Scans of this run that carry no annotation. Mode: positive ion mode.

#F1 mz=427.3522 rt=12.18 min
{"m_z": [165.089, 205.117, 166.093, 149.092, 177.087, 109.103, 191.102, 177.126, 189.091, 203.104, 219.137, 203.142, 137.092, 163.114],
 "int": [1000, 160, 140, 118, 88, 86, 79, 70, 68, 66, 60, 59, 57, 56]}

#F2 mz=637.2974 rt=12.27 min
{"m_z": [581.236, 393.083, 637.298, 525.173, 337.019, 582.239, 147.115, 327.224, 526.178, 469.112, 335.249, 394.087, 583.239, 239.043],
 "int": [1000, 448, 431, 408, 330, 310, 152, 133, 118, 114, 77, 75, 69, 67]}

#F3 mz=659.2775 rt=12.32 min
{"m_z": [659.276, 335.251, 180.097, 343.218, 336.244, 347.211, 185.130, 657.412, 177.123, 345.208, 395.117, 370.198, 368.221, 327.168],
 "int": [1000, 326, 246, 203, 197, 189, 168, 162, 154, 154, 150, 148, 146, 144]}

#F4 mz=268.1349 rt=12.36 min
{"m_z": [238.123, 216.095, 209.100, 202.097, 210.110, 217.119, 196.098, 230.112, 224.117, 204.107, 197.104, 195.084, 223.104, 219.130],
 "int": [1000, 703, 701, 683, 554, 424, 390, 384, 335, 330, 299, 290, 271, 270]}

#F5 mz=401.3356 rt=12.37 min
{"m_z": [137.058, 177.088, 163.072, 191.104, 138.062, 178.093, 159.079, 192.106, 149.092, 193.115, 135.077, 120.077, 139.061],
 "int": [1000, 352, 111, 106, 105, 76, 46, 37, 35, 35, 34, 33, 30]}

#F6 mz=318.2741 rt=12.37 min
{"m_z": [318.275, 121.102, 112.075, 140.104, 137.058, 138.089, 178.124, 95.083, 230.138, 208.821, 151.071, 264.271, 108.081, 147.122],
 "int": [1000, 211, 204, 181, 166, 113, 111, 108, 95, 90, 80, 78, 73, 73]}

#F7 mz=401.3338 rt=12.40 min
{"m_z": [137.057, 177.089, 163.072, 191.102, 138.058, 399.304, 151.072, 120.962, 164.074, 336.252, 202.989, 178.095, 107.091, 172.993],
 "int": [1000, 239, 217, 113, 109, 70, 65, 65, 64, 60, 58, 54, 50, 50]}

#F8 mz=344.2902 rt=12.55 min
{"m_z": [344.289, 112.074, 192.134, 91.052, 135.044, 119.080, 133.097, 220.170, 204.112, 123.123, 133.062, 135.076, 152.106, 194.174],
 "int": [1000, 555, 399, 276, 258, 250, 245, 212, 206, 198, 198, 197, 195, 175]}

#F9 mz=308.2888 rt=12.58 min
{"m_z": [306.275, 308.289, 98.060, 165.121, 196.168, 234.217, 195.121, 252.223, 109.067, 265.989, 139.098, 252.286, 99.940, 107.084],
 "int": [1000, 943, 295, 252, 250, 221, 200, 195, 181, 176, 174, 174, 164, 160]}

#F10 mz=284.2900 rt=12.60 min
{"m_z": [284.292, 201.051, 143.045, 220.867, 115.050, 135.042, 171.043, 135.116, 159.043, 202.052, 238.864, 121.104, 107.082, 163.149],
 "int": [1000, 927, 393, 246, 243, 231, 211, 208, 175, 173, 172, 163, 160, 155]}

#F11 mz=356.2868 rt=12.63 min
{"m_z": [356.284, 117.065, 293.059, 313.223, 158.960, 316.135, 339.246, 338.098, 295.005, 320.120, 121.063, 173.008, 128.000, 150.136],
 "int": [1000, 182, 162, 157, 150, 148, 148, 141, 139, 139, 137, 137, 134, 134]}

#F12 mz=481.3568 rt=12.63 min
{"m_z": [481.357, 479.345, 461.411, 479.308, 137.062, 339.250, 171.180, 250.917, 252.949, 193.997, 294.046, 435.283, 167.083, 238.201],
 "int": [1000, 118, 117, 99, 94, 90, 87, 87, 84, 83, 83, 80, 79, 78]}

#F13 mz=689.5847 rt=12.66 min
{"m_z": [356.286, 357.290, 354.270, 358.290, 383.214, 355.271, 384.217],
 "int": [1000, 251, 144, 60, 57, 39, 31]}

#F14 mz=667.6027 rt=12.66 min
{"m_z": [334.305, 335.309, 332.291, 383.217, 335.249, 384.221, 333.283],
 "int": [1000, 242, 137, 98, 77, 36, 34]}

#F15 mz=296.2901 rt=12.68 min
{"m_z": [296.286, 245.228, 97.100, 117.960, 233.895, 88.111, 125.960, 133.854, 115.964, 267.254, 139.110, 257.238, 111.083, 227.060],
 "int": [1000, 96, 94, 94, 94, 77, 69, 69, 68, 67, 64, 64, 63, 63]}

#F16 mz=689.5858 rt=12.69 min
{"m_z": [356.288, 354.270, 357.290, 355.274, 383.221, 365.145, 327.237, 199.158, 687.469, 147.047, 300.741, 209.080, 313.708, 119.098],
 "int": [1000, 979, 402, 314, 214, 139, 128, 104, 104, 103, 100, 99, 99, 96]}

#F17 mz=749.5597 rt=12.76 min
{"m_z": [357.272, 358.274, 247.165, 215.177, 339.268, 184.072, 359.263, 163.143, 261.176, 161.136, 355.264, 354.261, 145.098, 375.286],
 "int": [1000, 327, 102, 98, 85, 65, 60, 57, 54, 51, 50, 49, 48, 47]}

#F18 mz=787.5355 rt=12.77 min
{"m_z": [787.537, 395.246, 455.345, 454.317, 184.075, 397.259, 454.340, 355.262, 106.079, 396.253, 731.535, 785.508, 363.089, 730.521],
 "int": [1000, 127, 59, 59, 45, 40, 35, 34, 33, 33, 32, 32, 28, 27]}

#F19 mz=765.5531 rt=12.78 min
{"m_z": [355.257, 357.272, 309.251, 373.263, 358.274, 729.533, 337.246, 356.260, 730.530, 339.259, 310.253, 215.174, 338.249, 731.544],
 "int": [1000, 759, 324, 313, 239, 228, 206, 205, 137, 85, 83, 73, 70, 68]}

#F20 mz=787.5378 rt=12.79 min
{"m_z": [787.534, 395.252, 397.263, 415.271, 357.273, 321.230, 205.952, 521.090, 190.170, 213.108, 556.525, 284.268, 293.235, 360.340],
 "int": [1000, 77, 72, 65, 59, 58, 57, 56, 53, 53, 51, 49, 49, 49]}

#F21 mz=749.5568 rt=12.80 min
{"m_z": [357.271, 358.277, 624.409, 261.176, 355.251, 216.171, 391.206, 732.586, 175.135, 229.189, 233.187, 235.167, 624.447, 641.993],
 "int": [1000, 410, 184, 144, 142, 134, 131, 125, 117, 116, 115, 115, 109, 109]}

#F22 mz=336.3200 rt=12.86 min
{"m_z": [336.321, 109.100, 95.085, 334.303, 280.253, 154.124, 140.106, 224.201, 141.107, 263.232, 147.110, 108.089, 266.244, 142.118],
 "int": [1000, 133, 112, 104, 100, 98, 92, 81, 73, 72, 68, 65, 60, 59]}

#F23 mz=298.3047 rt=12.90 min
{"m_z": [298.306, 102.087, 235.894, 192.871, 115.958, 151.866, 267.856, 189.165, 156.859, 213.111, 138.098, 184.069, 191.177, 252.143],
 "int": [1000, 118, 84, 76, 74, 68, 63, 60, 56, 53, 52, 52, 52, 52]}

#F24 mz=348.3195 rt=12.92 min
{"m_z": [348.320, 193.189, 166.113, 112.076, 346.306, 109.098, 278.242, 124.077, 98.059, 177.074, 122.101, 287.225, 299.842, 149.129],
 "int": [1000, 144, 111, 108, 107, 102, 94, 90, 89, 83, 82, 81, 80, 76]}

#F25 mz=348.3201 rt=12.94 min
{"m_z": [348.321, 133.028, 278.246, 95.088, 142.124, 151.014, 110.062, 231.993, 233.214, 134.096, 161.094, 187.137, 179.137, 137.140],
 "int": [1000, 205, 171, 154, 141, 136, 129, 126, 124, 121, 121, 121, 119, 117]}

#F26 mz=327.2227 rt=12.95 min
{"m_z": [327.224, 161.056, 325.198, 215.888, 233.902, 137.012, 189.105, 284.277, 220.867, 223.896, 235.907, 261.892, 106.078, 172.078],
 "int": [1000, 224, 202, 191, 175, 156, 140, 132, 130, 130, 130, 128, 125, 125]}

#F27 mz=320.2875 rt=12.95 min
{"m_z": [320.289, 112.074, 292.297, 95.048, 152.098, 194.140, 289.784, 184.885, 133.099, 91.050, 109.063, 187.003, 138.090, 189.164],
 "int": [1000, 424, 198, 175, 126, 118, 103, 96, 91, 90, 90, 86, 85, 83]}

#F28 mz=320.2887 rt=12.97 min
{"m_z": [320.290, 112.073, 138.092, 107.083, 95.085, 235.199, 292.291, 134.103, 303.671, 204.995, 94.069, 201.164, 123.098, 282.959],
 "int": [1000, 112, 88, 83, 78, 72, 68, 62, 59, 53, 51, 51, 49, 49]}

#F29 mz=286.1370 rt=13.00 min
{"m_z": [201.049, 115.053, 135.040, 143.047, 171.041, 284.289, 286.138, 159.043, 222.865, 171.109, 161.122, 217.878, 220.857, 192.870],
 "int": [1000, 621, 537, 510, 267, 238, 185, 174, 174, 169, 162, 162, 162, 161]}

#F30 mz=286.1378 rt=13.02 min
{"m_z": [201.051, 115.054, 135.040, 143.046, 286.140, 171.043, 222.865, 210.885, 159.039, 217.154, 202.050, 215.887, 233.920, 217.884],
 "int": [1000, 521, 458, 295, 280, 272, 208, 171, 169, 166, 149, 142, 139, 133]}

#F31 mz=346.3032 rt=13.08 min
{"m_z": [346.303, 112.074, 95.085, 138.089, 222.178, 93.065, 154.118, 180.138, 318.308, 292.133, 213.145, 191.881, 244.892, 151.146],
 "int": [1000, 119, 104, 103, 91, 84, 80, 79, 77, 73, 66, 65, 64, 62]}

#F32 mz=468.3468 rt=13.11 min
{"m_z": [468.345, 186.063, 305.276, 224.991, 249.103, 433.156, 233.044, 295.837, 213.012, 228.199, 335.208, 338.206, 187.075, 149.919],
 "int": [1000, 164, 136, 134, 132, 132, 130, 130, 128, 128, 125, 123, 121, 117]}

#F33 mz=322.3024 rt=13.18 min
{"m_z": [322.305, 112.075, 182.149, 154.118, 210.184, 179.001, 169.136, 103.866, 189.168, 129.116, 119.087, 145.962, 265.123, 273.194],
 "int": [1000, 245, 147, 130, 119, 117, 108, 88, 86, 82, 78, 77, 77, 76]}

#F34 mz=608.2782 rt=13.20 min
{"m_z": [608.279, 547.259, 548.262, 549.275, 460.219, 432.185, 459.222, 578.251, 461.222, 505.227, 462.234, 448.212, 419.254, 521.241],
 "int": [1000, 675, 240, 104, 87, 84, 84, 75, 74, 72, 68, 61, 59, 58]}

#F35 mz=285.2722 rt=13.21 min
{"m_z": [201.051, 143.046, 115.052, 135.042, 202.053, 171.040, 117.067, 173.057, 116.056, 151.098, 228.890, 183.115, 144.049, 270.138],
 "int": [1000, 349, 282, 274, 250, 203, 94, 93, 74, 66, 61, 58, 50, 50]}

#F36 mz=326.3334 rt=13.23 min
{"m_z": [326.336, 256.257, 172.167, 286.273, 285.273, 165.113, 324.309, 215.195, 257.256, 115.960, 179.092, 98.960, 168.096, 187.107],
 "int": [1000, 472, 137, 128, 122, 114, 110, 106, 101, 95, 95, 93, 91, 90]}

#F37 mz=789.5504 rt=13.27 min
{"m_z": [789.549, 415.273, 397.264, 398.265, 358.277, 787.536, 416.279, 423.052, 357.272, 757.492, 357.185, 357.311, 487.294, 708.410],
 "int": [1000, 70, 54, 29, 24, 17, 14, 12, 11, 11, 10, 10, 10, 10]}

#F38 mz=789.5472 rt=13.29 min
{"m_z": [789.549, 415.274, 397.261, 787.535, 357.273, 359.283, 721.553, 413.242, 787.259, 398.270, 185.081, 215.176, 768.136, 133.076],
 "int": [1000, 119, 63, 45, 33, 29, 27, 23, 21, 20, 20, 20, 18, 18]}

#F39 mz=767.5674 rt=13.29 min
{"m_z": [357.272, 358.274, 339.262, 221.147, 359.277, 189.161, 321.251, 713.556, 195.134, 243.208, 355.256, 340.263, 161.128, 261.179],
 "int": [1000, 216, 110, 79, 49, 46, 46, 43, 41, 40, 40, 39, 39, 34]}

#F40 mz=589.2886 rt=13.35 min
{"m_z": [301.148, 302.150, 299.131, 288.142, 273.153],
 "int": [1000, 259, 105, 96, 90]}

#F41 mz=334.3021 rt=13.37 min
{"m_z": [334.303, 109.098, 124.072, 138.092, 152.102, 126.113, 280.288, 140.104, 137.075, 149.025, 115.050, 332.226, 98.058, 157.157],
 "int": [1000, 95, 95, 64, 62, 46, 46, 44, 40, 39, 37, 37, 36, 35]}

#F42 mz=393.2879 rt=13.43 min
{"m_z": [149.020, 281.165, 393.284, 348.310, 167.991, 257.048, 150.021, 174.979, 391.261, 163.006, 179.134, 130.997, 111.076, 391.337],
 "int": [1000, 256, 194, 110, 108, 105, 101, 78, 78, 77, 70, 68, 67, 67]}

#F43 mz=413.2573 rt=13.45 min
{"m_z": [413.259, 301.134, 189.007, 411.290, 302.137, 171.001, 411.325, 211.026, 343.228, 365.234, 155.059, 192.007, 390.120, 215.175],
 "int": [1000, 454, 224, 145, 129, 126, 116, 113, 109, 102, 101, 98, 98, 96]}

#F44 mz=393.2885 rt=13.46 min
{"m_z": [149.020, 150.024, 393.290, 142.996, 348.320, 150.955, 158.990, 391.275, 173.036, 151.029, 257.121, 349.313, 188.997, 391.180],
 "int": [1000, 156, 102, 67, 65, 62, 61, 61, 53, 49, 45, 45, 44, 44]}

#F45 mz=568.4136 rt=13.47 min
{"m_z": [145.097, 119.083, 133.098, 159.112, 338.250, 157.097, 175.144, 197.127, 209.127, 143.082, 131.083, 121.098, 171.111, 183.111],
 "int": [1000, 947, 799, 776, 763, 740, 703, 676, 673, 671, 660, 635, 603, 573]}

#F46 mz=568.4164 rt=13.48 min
{"m_z": [145.097, 183.112, 171.113, 119.083, 133.097, 237.157, 175.146, 159.113, 147.115, 157.098, 173.129, 209.125, 185.127, 217.155],
 "int": [1000, 677, 590, 557, 542, 442, 432, 425, 384, 346, 339, 333, 303, 291]}

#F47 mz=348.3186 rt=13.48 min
{"m_z": [348.318, 112.073, 153.108, 138.086, 236.204, 338.092, 220.896, 237.124, 222.175, 167.121, 109.104, 182.158, 123.121, 111.893],
 "int": [1000, 173, 125, 84, 84, 81, 73, 73, 69, 68, 66, 66, 64, 62]}

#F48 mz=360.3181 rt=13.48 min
{"m_z": [360.317, 137.088, 152.105, 165.110, 114.005, 120.075, 139.097, 135.083, 161.129, 298.303, 141.983, 95.083, 135.112, 179.107],
 "int": [1000, 132, 114, 95, 94, 94, 87, 83, 82, 80, 78, 77, 77, 77]}

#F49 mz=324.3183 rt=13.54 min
{"m_z": [324.318, 322.301, 228.892, 256.251, 156.131, 149.875, 215.896, 247.899, 116.966, 284.279, 164.064, 230.868, 287.233, 233.897],
 "int": [1000, 144, 136, 133, 118, 116, 108, 108, 105, 105, 103, 103, 103, 102]}

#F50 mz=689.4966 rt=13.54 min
{"m_z": [689.499, 687.460, 387.231, 477.304, 327.218, 537.804, 184.895, 568.146, 687.507, 549.240, 283.273, 188.089, 162.041, 457.346],
 "int": [1000, 193, 139, 134, 118, 112, 110, 110, 110, 109, 107, 101, 100, 100]}

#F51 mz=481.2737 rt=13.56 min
{"m_z": [481.273, 461.419, 462.243, 165.091, 265.122, 359.151, 135.082, 121.057, 198.927, 371.314, 176.019, 283.162, 479.339, 149.027],
 "int": [1000, 134, 121, 116, 110, 100, 99, 96, 96, 96, 94, 94, 94, 93]}

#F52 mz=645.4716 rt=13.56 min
{"m_z": [645.473, 264.261, 124.081, 643.422, 265.263, 602.487, 544.332, 195.040, 344.068, 428.222, 459.201, 643.468, 349.268, 129.079],
 "int": [1000, 398, 82, 82, 68, 67, 65, 64, 64, 64, 63, 63, 61, 59]}

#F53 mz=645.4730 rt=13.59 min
{"m_z": [645.477, 264.263, 643.427, 643.469, 533.434, 282.280, 338.253, 536.325, 366.227, 264.322, 310.132, 163.123, 319.201, 133.091],
 "int": [1000, 384, 123, 116, 89, 83, 81, 81, 80, 79, 79, 78, 78, 73]}

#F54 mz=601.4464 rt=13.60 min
{"m_z": [601.453, 158.961, 129.041, 599.402, 180.101, 350.186, 391.267, 447.773, 351.269, 432.246, 189.077, 311.204, 353.271, 107.083],
 "int": [1000, 57, 53, 50, 45, 45, 44, 44, 43, 42, 42, 42, 41, 40]}

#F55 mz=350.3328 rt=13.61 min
{"m_z": [350.335, 154.117, 112.074, 140.107, 308.122, 284.300, 308.060, 126.124, 210.182, 238.179, 242.059, 309.318, 77.914, 151.028],
 "int": [1000, 228, 189, 170, 168, 135, 133, 119, 116, 116, 116, 112, 107, 105]}

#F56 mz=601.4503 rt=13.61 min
{"m_z": [601.452, 599.391, 276.016, 259.108, 156.011, 488.105, 555.862, 395.798, 410.247, 186.045, 207.134, 582.324, 161.132, 253.206],
 "int": [1000, 98, 83, 78, 77, 72, 69, 67, 67, 66, 63, 63, 63, 60]}

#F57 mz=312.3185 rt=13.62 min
{"m_z": [312.321, 256.063, 169.063, 141.068, 197.058, 271.254, 172.127, 227.071, 143.099, 217.075, 237.201, 98.983, 199.053, 189.104],
 "int": [1000, 194, 141, 137, 108, 105, 101, 95, 92, 90, 88, 84, 83, 82]}

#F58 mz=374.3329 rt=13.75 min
{"m_z": [374.332, 113.091, 346.332, 193.879, 180.173, 138.118, 355.326, 144.173, 138.088, 310.388, 107.090, 93.070, 191.005, 307.063],
 "int": [1000, 104, 79, 77, 75, 71, 69, 66, 65, 61, 60, 59, 58, 57]}

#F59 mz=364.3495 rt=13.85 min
{"m_z": [364.351, 308.279, 309.291, 362.334, 107.082, 140.104, 308.877, 112.072, 252.224, 141.117, 165.120, 134.090, 319.137, 109.064],
 "int": [1000, 125, 99, 76, 71, 71, 58, 52, 52, 51, 51, 50, 50, 48]}

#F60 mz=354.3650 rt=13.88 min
{"m_z": [354.365, 284.288, 158.148, 285.288, 205.208, 162.908, 285.935, 310.306, 102.089, 90.082, 95.088, 238.909, 162.039, 149.127],
 "int": [1000, 461, 136, 112, 78, 72, 72, 63, 61, 59, 58, 58, 57, 56]}

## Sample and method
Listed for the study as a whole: Homo sapiens, Rattus norvegicus
Acquired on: maXis
Preparation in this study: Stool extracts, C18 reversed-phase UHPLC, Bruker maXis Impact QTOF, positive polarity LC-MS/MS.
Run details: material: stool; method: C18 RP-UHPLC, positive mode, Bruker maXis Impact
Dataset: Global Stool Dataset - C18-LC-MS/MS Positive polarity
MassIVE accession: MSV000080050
